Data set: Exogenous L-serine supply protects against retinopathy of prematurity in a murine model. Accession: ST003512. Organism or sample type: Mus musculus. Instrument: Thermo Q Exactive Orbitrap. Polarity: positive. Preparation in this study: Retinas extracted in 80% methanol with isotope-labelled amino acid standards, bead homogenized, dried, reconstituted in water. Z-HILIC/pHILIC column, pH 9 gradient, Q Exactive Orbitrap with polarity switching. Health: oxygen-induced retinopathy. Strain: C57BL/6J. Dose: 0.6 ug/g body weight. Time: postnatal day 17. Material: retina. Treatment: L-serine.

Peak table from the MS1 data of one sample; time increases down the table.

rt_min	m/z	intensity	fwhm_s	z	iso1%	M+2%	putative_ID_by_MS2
0.18	233.9139	8.5e5	13	1	4	87
1.44	146.9798	2.0e6	174	1	4	-
1.69	98.0715	7.5e5	5	1	3	-
1.69	101.0711	4.5e5	5	-	-	-
1.69	73.0765	3.6e5	5	-	-	-
1.69	140.0814	2.7e5	5	-	-	-
2.28	256.2625	3.6e5	148	-	-	-
2.30	144.9817	4.4e6	174	-	-	-
2.50	98.0715	6.6e5	5	-	-	-
2.50	101.0711	4.2e5	5	-	-	-
2.50	73.0765	2.8e5	5	-	-	-
2.59	122.0810	4.4e5	154	-	-	-
2.65	165.0209	5.8e5	160	1	4	-
2.68	189.0571	4.1e5	164	-	-	-
2.72	98.0715	1.2e6	6	-	-	-
2.72	101.0712	7.0e5	6	-	-	-
2.72	73.0765	5.5e5	6	-	-	-
2.72	75.0558	3.4e5	6	-	-	-
2.72	112.0870	3.1e5	6	-	-	-
2.72	140.0815	3.0e5	6	-	-	-
2.72	87.0557	2.9e5	6	-	-	-
2.74	880.5098	8.1e5	10	1	55	16
2.74	836.5416	6.1e5	12	1	54	10
2.77	878.5669	2.2e6	9	1	54	17	PC 44:12, C52H80NO8P [M+H]+
2.77	472.1120	2.0e6	11	1	17	54
2.77	471.1040	1.2e6	16	-	-	-
2.77	836.5200	7.2e5	9	1	51	16
2.77	473.1018	6.3e5	16	-	-	-
2.77	338.3405	5.7e5	13	1	19	-
2.77	854.5672	3.4e5	9	1	47	21
2.77	428.0497	3.1e5	11	1	13	51
2.77	627.5334	2.7e5	13	1	46	13
2.77	467.1178	2.6e5	9	1	20	54
2.80	806.5670	7.5e6	14	1	49	11	PC 38:6, C46H80NO8P [M+H]+
2.80	834.5982	4.1e6	21	1	50	14	PC 40:6, C48H84NO8P [M+H]+
2.80	782.5674	2.6e6	15	1	48	16
2.80	732.5520	2.1e6	24	1	45	-
2.80	810.5983	1.7e6	34	1	45	-	PC 38:4, C46H84NO8P [M+H]+
2.80	706.5364	1.5e6	25	1	41	10	PC 30:0, C38H76NO8P [M+H]+
2.80	758.5676	1.3e6	19	1	45	-
